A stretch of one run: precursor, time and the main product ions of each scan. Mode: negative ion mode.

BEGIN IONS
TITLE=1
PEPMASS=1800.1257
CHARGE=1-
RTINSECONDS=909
152.063 43
270.415 49
295.140 48
302.188 100
385.991 45
709.670 86
1800.101 60
END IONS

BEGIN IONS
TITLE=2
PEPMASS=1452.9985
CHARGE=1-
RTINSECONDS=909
152.995 58
198.700 35
208.685 37
227.583 36
277.633 45
279.233 100
515.414 37
END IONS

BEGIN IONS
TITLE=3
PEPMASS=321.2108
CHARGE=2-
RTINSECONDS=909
60.738 5
64.865 3
71.565 3
96.959 44
118.789 3
120.891 3
216.892 12
233.007 3
252.988 4
254.985 7
260.995 3
280.983 4
300.991 9
321.210 100
END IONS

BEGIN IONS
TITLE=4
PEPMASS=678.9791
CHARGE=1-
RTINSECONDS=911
56.987 4
61.015 9
166.992 100
314.986 20
348.033 5
508.653 6
678.978 17
END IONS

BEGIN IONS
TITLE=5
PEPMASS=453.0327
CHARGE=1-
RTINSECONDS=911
61.010 15
143.011 32
144.032 7
213.014 46
239.010 9
377.184 10
453.034 100
END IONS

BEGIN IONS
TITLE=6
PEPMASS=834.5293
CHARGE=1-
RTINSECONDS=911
61.014 100
123.988 51
283.263 87
362.807 49
600.503 51
815.318 57
820.478 59
END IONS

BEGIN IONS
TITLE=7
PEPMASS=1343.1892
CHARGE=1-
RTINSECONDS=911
452.514 68
708.697 100
895.217 76
971.178 70
END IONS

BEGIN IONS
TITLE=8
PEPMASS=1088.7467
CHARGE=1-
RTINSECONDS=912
101.071 36
135.127 37
143.118 68
155.082 63
186.124 70
197.129 100
204.258 33
217.167 41
256.203 51
313.280 41
346.936 39
508.355 57
737.528 37
1088.750 70
END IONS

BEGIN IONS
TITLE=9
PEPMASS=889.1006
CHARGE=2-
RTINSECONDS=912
140.315 17
144.434 15
156.039 14
171.593 12
217.890 15
226.232 12
227.202 100
230.310 16
END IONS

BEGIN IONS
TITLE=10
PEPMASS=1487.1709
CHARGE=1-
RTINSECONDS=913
124.103 24
241.011 40
1325.105 39
1367.130 55
1487.149 100
END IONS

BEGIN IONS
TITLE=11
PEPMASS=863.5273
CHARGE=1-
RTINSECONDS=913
61.011 66
65.913 30
213.014 100
302.189 69
407.931 42
758.662 40
END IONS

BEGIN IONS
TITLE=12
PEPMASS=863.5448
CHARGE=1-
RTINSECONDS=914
61.008 5
193.008 11
213.014 100
214.017 4
257.005 6
327.004 6
347.011 15
367.017 16
387.025 10
405.013 5
435.022 27
436.030 4
580.051 4
682.038 4
END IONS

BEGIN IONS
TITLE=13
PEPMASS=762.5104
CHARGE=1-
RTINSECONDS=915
53.267 36
60.708 39
61.010 100
69.503 38
77.064 31
180.992 32
248.714 35
END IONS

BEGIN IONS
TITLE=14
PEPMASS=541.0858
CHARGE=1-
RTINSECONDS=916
144.964 5
188.787 4
195.023 9
213.014 79
257.005 5
466.650 3
497.096 100
END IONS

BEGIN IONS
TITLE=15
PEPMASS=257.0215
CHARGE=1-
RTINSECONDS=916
186.165 9
213.014 100
216.049 55
216.989 37
228.989 19
END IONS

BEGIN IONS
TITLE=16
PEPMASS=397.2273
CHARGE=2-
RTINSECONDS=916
61.010 17
62.436 8
64.815 7
71.636 7
73.370 8
96.959 26
139.863 7
220.627 8
225.245 8
302.187 16
376.989 9
397.226 100
END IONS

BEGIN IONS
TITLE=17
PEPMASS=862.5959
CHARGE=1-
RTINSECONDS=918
86.937 47
88.940 51
173.029 60
183.176 50
213.013 100
216.999 46
END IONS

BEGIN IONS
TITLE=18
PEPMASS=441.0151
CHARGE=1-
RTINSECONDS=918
61.015 10
96.959 20
256.175 6
277.052 5
282.717 6
441.018 100
END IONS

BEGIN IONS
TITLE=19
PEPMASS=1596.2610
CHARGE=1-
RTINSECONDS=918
157.024 69
278.410 66
308.078 69
311.490 64
550.796 100
711.996 93
1384.008 79
1427.758 81
END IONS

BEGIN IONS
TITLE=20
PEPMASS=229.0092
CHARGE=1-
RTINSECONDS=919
229.009 100
END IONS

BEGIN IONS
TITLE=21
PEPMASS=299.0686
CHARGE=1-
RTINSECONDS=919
59.013 5
61.008 6
61.011 6
176.889 5
183.005 6
194.249 5
213.015 11
232.984 11
238.993 11
253.255 8
257.022 100
259.000 10
278.983 54
299.068 46
END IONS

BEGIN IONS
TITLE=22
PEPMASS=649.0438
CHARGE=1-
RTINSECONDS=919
61.011 20
302.188 22
363.991 12
435.023 24
649.045 100
END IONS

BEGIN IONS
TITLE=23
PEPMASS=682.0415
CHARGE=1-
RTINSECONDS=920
213.013 55
242.178 29
266.028 30
372.751 30
394.408 38
453.031 100
561.052 35
682.037 75
END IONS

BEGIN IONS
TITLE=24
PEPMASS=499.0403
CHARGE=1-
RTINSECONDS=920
50.908 13
56.003 13
60.886 31
130.892 18
213.014 17
215.272 19
407.490 15
422.167 14
449.929 14
453.033 100
END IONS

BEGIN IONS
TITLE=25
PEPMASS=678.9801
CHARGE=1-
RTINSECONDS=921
61.013 5
61.016 5
166.992 100
302.191 14
314.986 19
471.441 4
592.338 4
678.980 12
END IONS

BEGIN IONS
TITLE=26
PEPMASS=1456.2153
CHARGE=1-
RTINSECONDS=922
108.078 92
265.001 81
302.193 100
571.299 95
END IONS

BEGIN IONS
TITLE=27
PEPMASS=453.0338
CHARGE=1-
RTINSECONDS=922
112.985 8
121.932 8
143.011 29
213.014 54
216.910 25
227.859 8
282.957 7
335.769 7
453.035 100
END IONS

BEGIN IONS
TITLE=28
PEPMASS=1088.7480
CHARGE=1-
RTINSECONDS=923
101.072 37
143.118 55
155.082 62
166.181 29
168.091 35
183.115 29
186.124 39
197.129 100
256.204 55
299.213 34
329.786 27
510.170 27
708.967 31
757.180 26
END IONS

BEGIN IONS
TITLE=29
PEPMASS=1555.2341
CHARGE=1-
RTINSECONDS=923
137.018 25
137.029 21
179.230 21
217.250 100
229.187 22
279.198 22
327.087 27
773.200 25
910.865 27
1215.357 24
1555.219 33
END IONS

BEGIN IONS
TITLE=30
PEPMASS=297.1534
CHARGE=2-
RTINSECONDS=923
61.009 3
88.043 2
92.927 2
145.658 2
153.016 2
183.011 9
184.020 2
216.992 2
228.989 4
248.995 4
256.982 9
276.990 7
279.234 2
297.153 100
END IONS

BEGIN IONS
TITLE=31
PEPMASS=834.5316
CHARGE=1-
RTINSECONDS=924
61.012 88
149.124 50
226.013 53
283.264 100
287.066 52
679.350 59
END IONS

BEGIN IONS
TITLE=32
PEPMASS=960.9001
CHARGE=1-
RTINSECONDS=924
118.074 77
146.080 81
246.309 78
263.986 92
760.607 100
END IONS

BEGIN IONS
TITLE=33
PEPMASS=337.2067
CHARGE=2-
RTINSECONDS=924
52.322 3
61.010 7
66.345 3
96.959 33
115.810 4
124.147 4
216.175 4
234.420 5
266.986 5
268.986 4
276.989 5
296.997 6
316.980 27
337.206 100
END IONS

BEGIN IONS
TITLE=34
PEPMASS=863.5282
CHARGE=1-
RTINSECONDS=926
61.009 68
64.073 28
213.013 100
264.845 32
635.163 34
END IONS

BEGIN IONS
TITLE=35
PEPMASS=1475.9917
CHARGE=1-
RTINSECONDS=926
152.995 41
239.767 21
279.233 100
302.240 38
343.013 24
415.220 24
947.970 24
END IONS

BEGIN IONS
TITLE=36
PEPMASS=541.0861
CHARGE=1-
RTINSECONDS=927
51.918 3
144.964 6
195.024 10
213.014 80
213.037 4
214.017 4
257.004 4
497.096 100
END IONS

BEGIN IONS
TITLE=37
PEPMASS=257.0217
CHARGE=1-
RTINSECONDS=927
56.019 9
60.944 10
61.009 23
92.995 12
162.888 10
209.002 11
213.014 100
216.990 30
228.990 15
236.996 19
250.199 12
END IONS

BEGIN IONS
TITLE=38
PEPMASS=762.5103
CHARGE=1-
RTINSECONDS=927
53.986 61
61.009 100
61.012 73
258.976 59
END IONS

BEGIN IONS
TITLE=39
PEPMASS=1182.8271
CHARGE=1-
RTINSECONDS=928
118.855 71
197.130 95
302.232 95
302.692 81
368.015 94
477.651 94
558.838 100
923.246 86
END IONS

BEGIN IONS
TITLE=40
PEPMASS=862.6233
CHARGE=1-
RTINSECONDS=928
60.980 48
61.017 82
61.041 47
94.063 44
97.126 41
213.014 96
284.162 42
302.190 100
391.453 48
400.979 46
END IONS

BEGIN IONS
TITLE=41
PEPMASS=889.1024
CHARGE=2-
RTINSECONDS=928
122.729 13
144.904 11
227.202 100
302.238 27
577.768 13
605.763 14
774.500 19
889.111 18
1775.299 16
END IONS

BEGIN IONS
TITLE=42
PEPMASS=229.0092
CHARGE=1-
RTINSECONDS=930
229.009 100
END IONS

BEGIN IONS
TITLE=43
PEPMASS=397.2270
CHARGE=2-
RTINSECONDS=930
50.770 7
60.931 6
61.009 12
61.012 9
63.561 7
80.262 7
84.027 7
96.549 7
96.959 26
102.554 6
153.644 8
196.545 8
376.986 9
397.226 100
END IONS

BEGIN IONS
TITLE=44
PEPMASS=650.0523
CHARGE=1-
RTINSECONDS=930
61.004 46
61.007 76
138.906 47
183.158 42
272.703 45
280.067 45
650.048 100
END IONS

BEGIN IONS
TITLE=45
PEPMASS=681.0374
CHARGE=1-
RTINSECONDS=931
61.011 100
164.816 44
593.639 56
681.031 84
END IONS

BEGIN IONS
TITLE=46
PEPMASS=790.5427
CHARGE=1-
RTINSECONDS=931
150.087 34
218.849 100
296.057 42
307.179 37
END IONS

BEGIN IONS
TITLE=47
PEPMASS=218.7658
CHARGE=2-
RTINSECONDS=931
51.798 15
61.008 28
61.011 26
83.835 17
90.976 15
130.347 19
132.990 33
170.986 55
178.992 58
190.989 20
198.981 100
199.000 57
END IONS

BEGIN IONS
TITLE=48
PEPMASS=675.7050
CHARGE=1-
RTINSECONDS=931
56.062 53
61.007 100
94.050 53
405.073 48
594.154 48
END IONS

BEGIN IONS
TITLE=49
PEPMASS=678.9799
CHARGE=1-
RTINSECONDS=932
56.910 4
60.922 3
61.016 8
166.992 100
189.950 4
229.017 4
302.238 9
314.987 20
442.139 4
659.663 4
678.980 14
END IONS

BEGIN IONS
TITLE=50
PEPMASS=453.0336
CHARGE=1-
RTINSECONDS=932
61.015 13
143.011 21
213.014 47
239.009 7
283.834 6
453.033 100
END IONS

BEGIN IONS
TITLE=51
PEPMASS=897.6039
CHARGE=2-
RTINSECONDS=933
215.289 100
215.314 56
227.202 86
289.325 25
829.850 29
END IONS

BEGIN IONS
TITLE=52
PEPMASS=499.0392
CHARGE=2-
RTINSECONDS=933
52.361 11
60.885 29
60.888 13
65.247 13
73.200 13
92.352 14
116.971 13
138.594 13
213.014 21
215.285 94
296.811 13
453.032 100
END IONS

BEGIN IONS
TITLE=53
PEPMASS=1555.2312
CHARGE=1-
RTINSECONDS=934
108.037 20
179.435 23
225.769 23
241.012 100
302.185 42
314.327 27
416.206 24
451.531 23
END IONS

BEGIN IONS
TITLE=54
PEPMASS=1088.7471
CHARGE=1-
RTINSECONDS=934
82.901 19
101.071 29
127.989 21
143.119 41
155.082 32
161.853 20
186.124 35
197.129 100
256.204 22
299.210 22
508.357 22
715.578 24
893.626 36
END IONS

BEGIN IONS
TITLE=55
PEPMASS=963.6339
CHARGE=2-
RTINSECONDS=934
210.016 86
227.201 100
302.232 58
849.526 35
1538.540 30
1904.239 29
END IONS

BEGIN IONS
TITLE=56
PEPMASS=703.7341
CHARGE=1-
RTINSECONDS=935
61.006 100
71.104 48
327.133 53
703.725 64
END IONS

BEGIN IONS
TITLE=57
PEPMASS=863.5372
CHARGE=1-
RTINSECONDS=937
61.011 86
90.081 47
196.135 50
213.015 100
224.832 56
309.090 62
384.678 52
409.987 54
789.839 59
END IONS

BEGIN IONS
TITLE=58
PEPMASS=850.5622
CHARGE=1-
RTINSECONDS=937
61.007 100
77.261 37
123.207 39
167.431 45
258.508 46
261.574 44
324.650 44
422.218 49
END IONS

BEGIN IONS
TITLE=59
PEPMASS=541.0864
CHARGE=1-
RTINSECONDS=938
83.089 3
136.843 3
144.964 4
151.053 3
195.024 8
213.014 82
237.217 3
257.007 6
302.233 4
497.097 100
END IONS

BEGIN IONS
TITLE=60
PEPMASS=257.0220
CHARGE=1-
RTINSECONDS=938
61.010 22
91.997 10
173.165 10
187.120 9
187.846 11
196.085 10
212.165 12
213.014 100
216.989 22
228.989 13
236.998 13
END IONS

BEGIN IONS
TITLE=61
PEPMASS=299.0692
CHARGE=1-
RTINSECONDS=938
88.894 6
98.107 8
213.015 8
217.213 26
243.266 7
250.995 8
253.254 10
257.022 100
259.003 7
278.985 71
299.069 63
END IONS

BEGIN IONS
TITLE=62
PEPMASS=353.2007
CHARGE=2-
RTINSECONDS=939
52.215 2
75.562 3
96.959 37
118.383 2
122.976 3
132.935 2
216.483 4
228.899 2
266.987 3
293.180 3
312.995 3
332.989 3
353.201 100
END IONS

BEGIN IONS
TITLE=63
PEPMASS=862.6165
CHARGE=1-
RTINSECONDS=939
169.110 40
213.014 100
216.887 83
216.911 90
END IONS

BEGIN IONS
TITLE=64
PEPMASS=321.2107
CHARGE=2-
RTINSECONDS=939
54.789 2
60.837 4
78.405 3
96.959 40
136.589 2
138.458 3
215.679 14
216.896 2
243.226 2
252.988 3
254.986 8
280.983 4
300.990 8
321.211 100
END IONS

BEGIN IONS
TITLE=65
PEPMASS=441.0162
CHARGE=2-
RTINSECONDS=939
56.885 5
60.835 14
96.959 14
107.292 6
141.912 5
215.675 37
326.991 6
350.453 6
390.234 6
420.990 7
441.018 100
END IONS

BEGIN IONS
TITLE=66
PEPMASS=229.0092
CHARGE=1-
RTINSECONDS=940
229.009 100
END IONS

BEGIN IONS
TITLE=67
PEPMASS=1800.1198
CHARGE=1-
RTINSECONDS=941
167.376 18
216.050 100
223.165 17
302.232 24
383.727 22
1800.104 36
END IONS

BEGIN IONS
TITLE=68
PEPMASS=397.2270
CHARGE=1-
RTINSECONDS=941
61.008 7
66.081 7
96.959 36
176.922 8
302.192 13
334.305 8
397.226 100
END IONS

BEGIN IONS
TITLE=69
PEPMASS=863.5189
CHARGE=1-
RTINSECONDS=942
61.008 63
119.124 36
213.013 100
302.234 80
435.022 44
754.129 43
803.816 41
END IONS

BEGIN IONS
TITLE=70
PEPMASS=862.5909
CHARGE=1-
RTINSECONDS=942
73.061 29
79.884 41
174.079 35
213.015 60
218.843 100
249.257 34
552.221 31
END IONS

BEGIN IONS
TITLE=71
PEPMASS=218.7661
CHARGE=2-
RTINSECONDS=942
54.724 20
56.417 19
60.659 31
68.830 21
99.139 25
112.230 21
132.989 36
148.281 19
154.991 28
170.986 24
178.992 38
190.992 28
198.981 100
198.999 69
END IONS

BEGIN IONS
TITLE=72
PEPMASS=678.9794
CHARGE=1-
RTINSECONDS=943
61.016 6
137.093 3
166.992 100
258.022 3
269.871 2
314.986 16
601.012 3
678.978 14
END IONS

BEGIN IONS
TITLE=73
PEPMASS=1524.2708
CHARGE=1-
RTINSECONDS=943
130.265 14
194.056 22
215.594 100
547.183 18
616.751 16
913.056 18
954.289 19
1009.480 19
END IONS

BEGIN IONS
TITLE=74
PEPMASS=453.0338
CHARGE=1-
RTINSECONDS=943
61.016 12
96.959 8
112.985 7
143.011 21
206.189 7
213.014 47
247.727 6
453.034 100
END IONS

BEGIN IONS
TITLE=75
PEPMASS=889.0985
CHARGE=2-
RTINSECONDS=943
206.804 12
227.201 100
235.936 14
257.042 15
290.061 17
343.985 16
546.745 15
862.230 19
1227.719 19
1597.285 17
END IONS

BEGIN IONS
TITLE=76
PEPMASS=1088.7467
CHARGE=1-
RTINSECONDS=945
101.071 49
143.118 40
155.082 100
186.124 44
197.129 92
242.307 29
256.203 59
279.989 34
508.349 38
893.616 39
1088.741 34
END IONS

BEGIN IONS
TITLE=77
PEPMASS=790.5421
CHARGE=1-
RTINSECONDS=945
61.015 100
114.049 60
126.150 63
181.866 48
511.272 55
END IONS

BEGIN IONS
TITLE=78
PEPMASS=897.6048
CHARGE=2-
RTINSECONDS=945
137.040 27
227.202 100
679.400 38
703.309 32
783.502 30
802.876 34
893.683 36
1143.782 33
END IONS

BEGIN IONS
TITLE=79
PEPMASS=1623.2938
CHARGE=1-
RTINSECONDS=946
285.039 100
491.099 93
573.757 81
703.180 85
961.607 89
END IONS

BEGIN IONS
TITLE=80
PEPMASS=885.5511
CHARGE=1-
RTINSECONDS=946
89.018 18
105.256 18
106.762 21
113.625 19
187.759 21
216.691 100
220.697 23
226.033 23
END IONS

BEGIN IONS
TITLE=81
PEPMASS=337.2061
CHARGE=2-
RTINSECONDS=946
56.598 3
60.751 9
88.610 4
96.959 30
104.740 3
206.983 4
216.690 16
242.604 3
254.987 4
266.985 8
281.805 4
316.980 20
337.206 100
END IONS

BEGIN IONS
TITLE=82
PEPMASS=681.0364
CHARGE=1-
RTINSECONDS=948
61.005 100
61.008 73
289.831 71
681.039 99
END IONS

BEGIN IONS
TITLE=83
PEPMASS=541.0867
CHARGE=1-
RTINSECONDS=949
60.913 4
114.004 5
144.965 5
195.023 12
213.014 74
257.005 5
340.960 4
496.969 5
497.097 100
END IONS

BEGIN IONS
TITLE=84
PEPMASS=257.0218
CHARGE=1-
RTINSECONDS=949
97.070 9
153.012 9
209.004 10
213.014 100
216.990 29
218.938 19
221.844 11
228.989 12
236.996 11
239.162 10
257.021 63
END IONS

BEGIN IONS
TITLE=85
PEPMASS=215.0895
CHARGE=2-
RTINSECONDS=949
59.291 22
60.657 20
65.870 17
68.531 19
69.645 18
108.891 21
111.333 18
116.994 22
128.995 32
166.992 58
182.859 36
194.987 100
195.006 34
218.928 47
END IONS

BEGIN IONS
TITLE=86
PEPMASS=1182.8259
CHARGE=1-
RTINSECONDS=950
156.551 30
216.512 100
244.360 31
256.551 30
305.365 30
320.013 30
345.048 29
END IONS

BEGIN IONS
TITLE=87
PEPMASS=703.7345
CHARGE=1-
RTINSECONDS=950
61.016 100
61.019 86
145.951 83
163.038 75
630.716 88
703.738 91
END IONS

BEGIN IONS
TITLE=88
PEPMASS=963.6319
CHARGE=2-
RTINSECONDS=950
158.924 18
179.009 19
194.590 19
210.017 100
217.205 36
217.230 38
227.201 97
370.919 20
1376.414 24
END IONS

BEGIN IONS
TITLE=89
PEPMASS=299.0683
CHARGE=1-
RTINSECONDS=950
204.988 6
213.014 11
217.211 22
232.984 7
238.993 8
250.991 5
253.253 13
257.021 100
259.000 5
278.984 51
299.068 46
END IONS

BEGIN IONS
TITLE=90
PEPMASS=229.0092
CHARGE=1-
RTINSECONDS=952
229.009 100
END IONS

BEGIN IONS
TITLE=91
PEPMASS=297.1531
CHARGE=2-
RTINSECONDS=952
54.251 2
60.800 3
61.978 2
92.927 2
111.992 1
144.964 2
183.012 8
183.139 3
216.047 10
228.988 3
248.996 2
256.984 7
276.991 6
297.153 100
END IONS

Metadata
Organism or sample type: Mus musculus
MS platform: Thermo Q Exactive HF-X Orbitrap
Study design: Mice carrying the p53 K316P mutation, which shifts p53 toward the cytoplasm, show higher liver lipid levels. Liver lipidomics compared four wild type and four K316P mutant mice to probe the mechanism.
Material: liver
Method: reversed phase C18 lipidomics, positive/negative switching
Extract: water/methanol/MTBE liquid-liquid partition
Strain: C57BL/6J
Genotype: wild type
Data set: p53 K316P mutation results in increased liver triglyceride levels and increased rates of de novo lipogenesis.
